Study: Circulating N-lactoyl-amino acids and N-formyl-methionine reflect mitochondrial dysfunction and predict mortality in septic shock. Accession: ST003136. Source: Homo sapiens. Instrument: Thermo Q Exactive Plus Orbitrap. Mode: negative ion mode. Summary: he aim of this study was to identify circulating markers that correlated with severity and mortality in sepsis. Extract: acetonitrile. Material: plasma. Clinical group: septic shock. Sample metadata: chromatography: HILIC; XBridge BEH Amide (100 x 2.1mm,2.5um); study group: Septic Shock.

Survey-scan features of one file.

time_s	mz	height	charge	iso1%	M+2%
277	257.017	7.4e4	-	-	-
277	122.989	6.6e4	-	-	-
277	211.098	6.5e4	-	-	-
277	324.059	6.3e4	-	-	-
277	408.062	5.9e4	-	-	-
277	167.028	5.5e4	-	-	-
277	334.062	5.3e4	-	-	-
277	235.082	5.2e4	-	-	-
277	152.007	5.2e4	-	-	-
277	194.046	4.7e4	-	-	-
277	173.082	4.6e4	-	-	-
277	270.975	4.4e4	-	-	-
277	229.072	4.4e4	-	-	-
277	274.023	3.8e4	-	-	-
277	196.994	3.7e4	-	-	-
277	167.003	3.6e4	-	-	-
277	363.010	3.4e4	-	-	-
278	437.034	9.1e5	1	17	9
278	316.051	5.0e5	1	17	-
278	212.002	5.0e5	1	10	-
278	319.020	4.4e5	-	-	-
278	368.049	3.9e5	-	-	-
278	789.065	3.2e5	1	34	22
278	124.023	3.2e5	-	-	-
278	393.045	3.1e5	1	25	-
278	282.997	2.6e5	-	-	-
278	157.025	1.8e5	-	-	-
278	123.997	1.6e5	-	-	-
278	366.034	1.5e5	-	-	-
278	215.104	1.5e5	-	-	-
278	192.034	1.5e5	-	-	-
278	110.007	1.4e5	-	-	-
278	153.997	1.4e5	-	-	-
278	745.075	1.4e5	-	-	-
278	113.036	1.3e5	-	-	-
278	282.067	1.1e5	-	-	-
278	92.026	1.0e5	-	-	-
278	318.012	1.0e5	-	-	-
278	476.032	9.6e4	-	-	-
278	192.998	9.4e4	-	-	-
